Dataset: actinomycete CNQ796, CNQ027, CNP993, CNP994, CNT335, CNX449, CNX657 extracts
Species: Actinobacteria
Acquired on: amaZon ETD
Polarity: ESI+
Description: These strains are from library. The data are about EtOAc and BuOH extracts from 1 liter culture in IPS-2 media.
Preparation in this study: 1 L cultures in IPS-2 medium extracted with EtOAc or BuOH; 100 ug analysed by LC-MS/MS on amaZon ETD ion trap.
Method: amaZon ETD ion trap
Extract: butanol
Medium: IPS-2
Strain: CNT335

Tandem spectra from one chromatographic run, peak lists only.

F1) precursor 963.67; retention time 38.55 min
659.59 | 130; 660.64 | 307; 661.61 | 1000; 661.87 | 90; 662.61 | 538; 662.99 | 26; 663.59 | 118; 795.61 | 30; 857.90 | 64; 877.84 | 32; 878.89 | 28; 895.97 | 147; 896.92 | 32; 946.84 | 28; 949.64 | 66; 953.04 | 24; 953.75 | 26; 961.00 | 22

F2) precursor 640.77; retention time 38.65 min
283.38 | 520; 301.26 | 811; 302.22 | 653; 311.39 | 421; 360.43 | 624; 385.20 | 327; 473.22 | 984; 524.38 | 322; 555.54 | 297; 573.47 | 1000; 581.41 | 293; 583.30 | 480; 602.51 | 363; 605.54 | 327; 618.51 | 396; 620.76 | 341; 623.63 | 673; 624.45 | 437

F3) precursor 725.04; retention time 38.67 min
360.36 | 158; 380.44 | 27; 385.27 | 44; 388.39 | 239; 412.50 | 1000; 412.77 | 62; 413.48 | 229; 413.80 | 30; 414.58 | 27; 468.51 | 576; 468.77 | 36; 469.46 | 207; 521.31 | 74; 659.32 | 43; 687.56 | 64; 688.57 | 31; 705.68 | 43; 714.95 | 30

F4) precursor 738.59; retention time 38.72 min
412.46 | 1000; 412.72 | 62; 413.43 | 212; 413.66 | 56; 440.59 | 32; 455.35 | 56; 456.40 | 102; 457.46 | 57; 468.54 | 524; 469.53 | 120; 474.51 | 40; 482.44 | 72; 483.41 | 32; 671.59 | 83; 691.90 | 29; 719.67 | 36; 726.94 | 38; 736.60 | 257

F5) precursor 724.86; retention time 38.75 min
360.43 | 153; 385.24 | 56; 388.44 | 270; 412.48 | 1000; 412.77 | 42; 413.46 | 244; 413.72 | 38; 414.45 | 51; 468.49 | 666; 468.78 | 25; 469.49 | 153; 521.30 | 67; 591.59 | 26; 627.47 | 27; 662.01 | 29; 687.55 | 35; 704.72 | 31; 722.48 | 36

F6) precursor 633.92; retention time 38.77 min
295.14 | 460; 377.29 | 257; 468.38 | 356; 543.43 | 284; 545.44 | 563; 564.54 | 587; 572.77 | 266; 573.59 | 342; 577.52 | 291; 587.41 | 1000; 588.42 | 265; 589.43 | 433; 599.02 | 293; 599.44 | 247; 614.44 | 250; 615.58 | 309; 625.94 | 298; 626.39 | 268

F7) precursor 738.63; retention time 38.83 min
412.46 | 1000; 412.70 | 46; 413.48 | 251; 414.43 | 51; 456.41 | 109; 468.54 | 539; 468.82 | 56; 469.52 | 147; 482.52 | 81; 496.44 | 47; 633.70 | 45; 669.50 | 42; 671.64 | 141; 710.88 | 38; 721.91 | 42; 727.17 | 46; 729.46 | 39; 736.60 | 220

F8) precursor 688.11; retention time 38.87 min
371.40 | 134; 374.51 | 135; 481.38 | 153; 482.26 | 117; 489.49 | 209; 562.43 | 196; 607.47 | 335; 618.31 | 135; 619.57 | 778; 619.82 | 156; 620.58 | 444; 629.56 | 114; 641.52 | 1000; 642.49 | 374; 666.88 | 196; 669.59 | 439; 670.49 | 242; 677.06 | 112

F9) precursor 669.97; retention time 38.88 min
283.35 | 231; 331.17 | 233; 332.50 | 142; 333.15 | 163; 360.32 | 234; 555.51 | 150; 593.51 | 157; 596.47 | 195; 603.56 | 368; 612.98 | 213; 623.73 | 167; 637.26 | 159; 640.13 | 151; 640.85 | 204; 651.64 | 314; 652.73 | 1000; 653.55 | 449; 659.63 | 146

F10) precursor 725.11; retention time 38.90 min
340.36 | 30; 360.40 | 125; 385.26 | 39; 388.43 | 187; 412.48 | 1000; 412.70 | 78; 413.44 | 293; 414.55 | 42; 468.49 | 652; 468.76 | 30; 469.49 | 150; 470.43 | 34; 521.34 | 43; 659.34 | 52; 687.57 | 58; 688.49 | 35; 695.62 | 34; 723.52 | 37

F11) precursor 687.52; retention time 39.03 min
481.33 | 157; 489.51 | 145; 603.49 | 116; 607.48 | 445; 612.41 | 117; 617.54 | 281; 619.64 | 1000; 620.54 | 361; 629.57 | 179; 636.38 | 111; 639.59 | 140; 641.53 | 937; 642.55 | 278; 654.51 | 167; 667.72 | 216; 669.58 | 577; 670.54 | 210; 685.52 | 107

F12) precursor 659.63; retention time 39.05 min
591.57 | 1000; 591.86 | 185; 592.51 | 360; 592.79 | 41; 593.51 | 84

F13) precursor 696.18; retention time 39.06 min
311.32 | 332; 360.36 | 1000; 370.43 | 170; 384.51 | 147; 426.41 | 200; 431.87 | 187; 439.32 | 199; 481.38 | 180; 527.25 | 543; 528.30 | 206; 529.29 | 475; 530.34 | 155; 559.54 | 444; 559.77 | 185; 560.52 | 323; 561.38 | 139; 591.53 | 321; 651.42 | 134

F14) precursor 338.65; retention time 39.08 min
135.52 | 37; 149.49 | 64; 163.46 | 48; 177.43 | 40; 181.38 | 31; 212.37 | 30; 226.36 | 44; 233.35 | 37; 240.35 | 50; 254.39 | 36; 268.38 | 31; 282.41 | 36; 303.42 | 930; 303.68 | 76; 304.40 | 200; 321.40 | 1000; 321.67 | 57; 322.36 | 185

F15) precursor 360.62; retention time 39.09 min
235.26 | 237; 247.12 | 208; 249.25 | 349; 250.00 | 403; 259.19 | 794; 261.51 | 896; 263.25 | 505; 275.01 | 195; 278.88 | 448; 292.13 | 194; 293.25 | 218; 294.25 | 164; 317.04 | 326; 340.76 | 1000; 341.29 | 479; 343.11 | 299; 344.13 | 813; 361.01 | 296

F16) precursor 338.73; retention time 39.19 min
135.53 | 30; 149.44 | 46; 163.46 | 33; 177.44 | 46; 191.37 | 44; 198.34 | 30; 205.37 | 38; 219.39 | 45; 233.36 | 34; 240.38 | 48; 254.36 | 31; 282.36 | 37; 303.38 | 941; 303.70 | 58; 304.35 | 216; 321.39 | 1000; 321.67 | 106; 322.34 | 143

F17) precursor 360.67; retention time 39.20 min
175.38 | 414; 247.00 | 539; 248.01 | 401; 259.00 | 233; 260.76 | 783; 263.30 | 1000; 274.13 | 755; 275.12 | 289; 277.11 | 827; 293.88 | 460; 302.01 | 729; 327.38 | 247; 334.88 | 199; 338.38 | 172; 341.41 | 487; 342.82 | 665; 343.13 | 140; 348.25 | 230

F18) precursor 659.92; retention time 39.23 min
591.59 | 1000; 591.86 | 124; 592.49 | 374; 592.80 | 47; 593.52 | 63

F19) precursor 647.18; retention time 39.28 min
309.27 | 31; 391.28 | 40; 503.38 | 35; 523.58 | 42; 545.50 | 83; 561.51 | 165; 562.51 | 47; 577.54 | 1000; 578.54 | 279; 579.57 | 99; 587.58 | 40; 591.55 | 32; 601.44 | 114; 602.47 | 73; 603.53 | 33; 611.47 | 50; 611.94 | 37; 628.66 | 46

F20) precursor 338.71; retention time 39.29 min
135.46 | 41; 149.47 | 44; 163.43 | 39; 177.36 | 45; 191.41 | 33; 205.42 | 40; 226.37 | 33; 240.42 | 51; 247.43 | 26; 254.43 | 37; 268.35 | 55; 282.37 | 34; 303.40 | 862; 303.67 | 61; 304.41 | 211; 321.38 | 1000; 321.66 | 74; 322.37 | 221

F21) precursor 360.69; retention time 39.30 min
247.19 | 505; 260.13 | 372; 263.35 | 206; 268.46 | 205; 275.01 | 532; 281.38 | 326; 291.07 | 175; 294.26 | 208; 297.01 | 201; 299.01 | 302; 301.13 | 203; 303.21 | 483; 317.88 | 158; 332.26 | 265; 341.29 | 1000; 342.34 | 270; 343.26 | 275; 343.76 | 151

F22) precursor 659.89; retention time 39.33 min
591.58 | 1000; 591.83 | 161; 592.50 | 435; 592.79 | 38; 593.53 | 91

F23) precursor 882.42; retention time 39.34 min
575.48 | 100; 597.53 | 841; 598.59 | 316; 599.53 | 333; 601.56 | 370; 602.51 | 105; 603.58 | 133; 623.52 | 139; 625.58 | 1000; 626.58 | 314; 813.84 | 71; 855.33 | 96; 858.68 | 117; 863.03 | 76; 866.40 | 82; 868.76 | 73; 870.16 | 106; 880.45 | 80

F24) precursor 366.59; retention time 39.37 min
121.54 | 37; 163.42 | 39; 177.43 | 34; 205.35 | 35; 235.31 | 36; 240.36 | 47; 247.38 | 35; 261.28 | 34; 275.31 | 36; 282.38 | 50; 296.41 | 61; 310.38 | 38; 331.43 | 969; 332.43 | 193; 348.30 | 35; 349.40 | 1000; 349.73 | 59; 350.38 | 214

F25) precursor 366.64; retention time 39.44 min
135.54 | 30; 149.44 | 44; 219.44 | 43; 233.35 | 34; 240.36 | 35; 247.32 | 25; 254.43 | 48; 261.30 | 32; 267.28 | 46; 268.30 | 33; 282.31 | 66; 296.41 | 57; 310.40 | 59; 331.41 | 853; 332.37 | 200; 348.47 | 31; 349.39 | 1000; 350.39 | 239

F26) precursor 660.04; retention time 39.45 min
591.56 | 1000; 591.85 | 172; 592.46 | 395; 592.75 | 27; 593.50 | 88

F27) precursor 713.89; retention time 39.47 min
433.33 | 1000; 434.36 | 362; 527.38 | 241; 561.51 | 312; 577.52 | 376; 645.59 | 290; 646.59 | 191; 647.58 | 340; 660.56 | 219; 669.54 | 376; 669.98 | 185; 689.58 | 293; 690.51 | 181; 691.54 | 202; 694.52 | 352; 695.60 | 381; 696.54 | 382; 697.54 | 259

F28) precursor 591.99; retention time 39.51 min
299.31 | 1000; 303.38 | 150; 309.48 | 383; 310.67 | 92; 321.29 | 780; 322.27 | 306; 327.29 | 537; 328.41 | 81; 349.31 | 796; 349.63 | 80; 350.21 | 169; 388.38 | 105; 423.13 | 112; 503.31 | 124; 545.46 | 254; 546.46 | 101; 573.51 | 83; 574.52 | 177

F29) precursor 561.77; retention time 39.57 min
285.30 | 738; 307.27 | 840; 308.13 | 340; 311.37 | 442; 333.28 | 1000; 360.39 | 618; 361.37 | 534; 447.79 | 336; 473.42 | 300; 501.44 | 359; 505.32 | 320; 514.43 | 446; 515.50 | 410; 527.38 | 463; 538.76 | 581; 543.39 | 395; 545.50 | 716; 559.35 | 634

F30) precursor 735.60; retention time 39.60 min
236.29 | 134; 412.47 | 581; 454.41 | 1000; 455.40 | 250; 456.40 | 328; 468.48 | 292; 472.43 | 209; 474.45 | 131; 478.42 | 118; 480.41 | 743; 481.36 | 201; 498.47 | 144; 591.53 | 329; 689.53 | 284; 690.54 | 130; 715.74 | 176; 733.56 | 159; 735.66 | 170

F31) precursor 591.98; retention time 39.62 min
293.32 | 156; 299.30 | 454; 300.35 | 186; 309.43 | 73; 310.39 | 92; 321.23 | 1000; 321.67 | 97; 322.32 | 183; 327.37 | 469; 349.29 | 457; 422.21 | 59; 480.38 | 88; 481.16 | 89; 486.38 | 89; 538.59 | 60; 539.51 | 197; 543.47 | 74; 577.26 | 59

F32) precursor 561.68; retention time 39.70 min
277.40 | 218; 285.38 | 868; 307.19 | 466; 312.28 | 237; 333.26 | 1000; 360.36 | 826; 486.38 | 224; 501.49 | 193; 505.34 | 358; 514.19 | 154; 515.44 | 276; 524.60 | 256; 525.35 | 411; 541.31 | 165; 542.36 | 280; 543.46 | 275; 545.62 | 531; 559.41 | 756

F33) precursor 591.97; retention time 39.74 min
290.25 | 72; 293.37 | 239; 299.31 | 618; 300.31 | 84; 309.37 | 83; 310.28 | 108; 321.35 | 1000; 322.42 | 275; 327.34 | 567; 328.32 | 169; 349.29 | 956; 350.30 | 116; 352.37 | 133; 423.25 | 129; 509.02 | 72; 544.36 | 132; 546.61 | 96; 575.76 | 99

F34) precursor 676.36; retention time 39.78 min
321.46 | 26; 338.44 | 301; 338.73 | 28; 339.39 | 61; 591.52 | 1000; 591.79 | 74; 592.51 | 380; 593.54 | 40; 607.57 | 39; 608.53 | 23

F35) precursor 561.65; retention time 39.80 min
223.33 | 466; 285.31 | 728; 307.17 | 474; 333.25 | 732; 360.28 | 474; 361.31 | 439; 366.39 | 386; 425.26 | 515; 501.43 | 485; 503.59 | 869; 505.34 | 491; 509.76 | 451; 515.40 | 776; 516.48 | 489; 521.76 | 436; 536.39 | 423; 542.39 | 803; 543.43 | 1000

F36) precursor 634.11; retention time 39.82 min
327.39 | 224; 341.29 | 301; 349.28 | 467; 363.33 | 909; 364.34 | 226; 545.48 | 391; 559.45 | 174; 563.40 | 316; 564.46 | 248; 573.53 | 213; 579.88 | 255; 587.42 | 1000; 588.43 | 264; 604.54 | 175; 615.54 | 333; 619.99 | 219; 631.47 | 262; 632.56 | 261

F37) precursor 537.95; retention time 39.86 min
213.21 | 101; 265.13 | 128; 281.41 | 1000; 282.36 | 404; 284.31 | 89; 299.22 | 174; 361.32 | 143; 369.25 | 935; 370.29 | 144; 424.95 | 113; 426.01 | 97; 427.28 | 154; 477.44 | 90; 491.40 | 113; 492.37 | 133; 518.64 | 111; 519.57 | 124; 521.36 | 114

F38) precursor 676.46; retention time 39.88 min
303.51 | 21; 321.39 | 33; 338.44 | 394; 339.41 | 58; 394.38 | 22; 591.55 | 1000; 591.79 | 73; 592.53 | 293; 592.78 | 52; 593.54 | 80; 607.44 | 52; 608.52 | 23; 631.46 | 20

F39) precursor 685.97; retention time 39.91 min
272.23 | 272; 359.06 | 295; 429.18 | 340; 430.17 | 332; 577.57 | 469; 601.63 | 380; 617.54 | 441; 619.49 | 854; 627.65 | 413; 639.79 | 428; 641.64 | 849; 641.88 | 273; 642.54 | 282; 661.06 | 333; 661.48 | 424; 666.57 | 1000; 667.52 | 478; 669.50 | 716

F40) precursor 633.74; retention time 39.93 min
327.43 | 233; 349.37 | 630; 363.30 | 762; 374.13 | 235; 377.27 | 244; 545.32 | 416; 549.45 | 375; 563.53 | 1000; 567.48 | 281; 574.44 | 321; 585.57 | 310; 587.44 | 269; 588.44 | 302; 613.44 | 277; 614.49 | 391; 616.51 | 354; 617.59 | 254; 631.51 | 895

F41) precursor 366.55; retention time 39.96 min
177.43 | 44; 226.31 | 35; 240.20 | 27; 247.33 | 37; 254.35 | 49; 267.32 | 28; 268.34 | 57; 275.31 | 45; 282.30 | 52; 296.35 | 83; 310.36 | 51; 331.42 | 761; 331.65 | 65; 332.41 | 198; 348.39 | 30; 349.41 | 1000; 349.68 | 51; 350.39 | 175

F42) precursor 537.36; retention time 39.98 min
281.42 | 1000; 282.40 | 272; 299.42 | 125; 360.35 | 184; 369.26 | 790; 369.52 | 115; 399.16 | 116; 425.11 | 169; 453.32 | 123; 467.29 | 132; 469.31 | 184; 470.31 | 197; 482.77 | 187; 489.71 | 110; 492.98 | 109; 518.48 | 312; 519.54 | 156; 521.01 | 124

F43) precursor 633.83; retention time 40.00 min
327.32 | 550; 341.34 | 323; 349.35 | 730; 350.33 | 378; 360.41 | 366; 363.31 | 822; 531.27 | 312; 563.48 | 958; 564.58 | 519; 587.46 | 1000; 589.34 | 408; 606.38 | 337; 613.65 | 378; 614.49 | 456; 615.65 | 418; 616.47 | 342; 617.74 | 309; 631.57 | 717
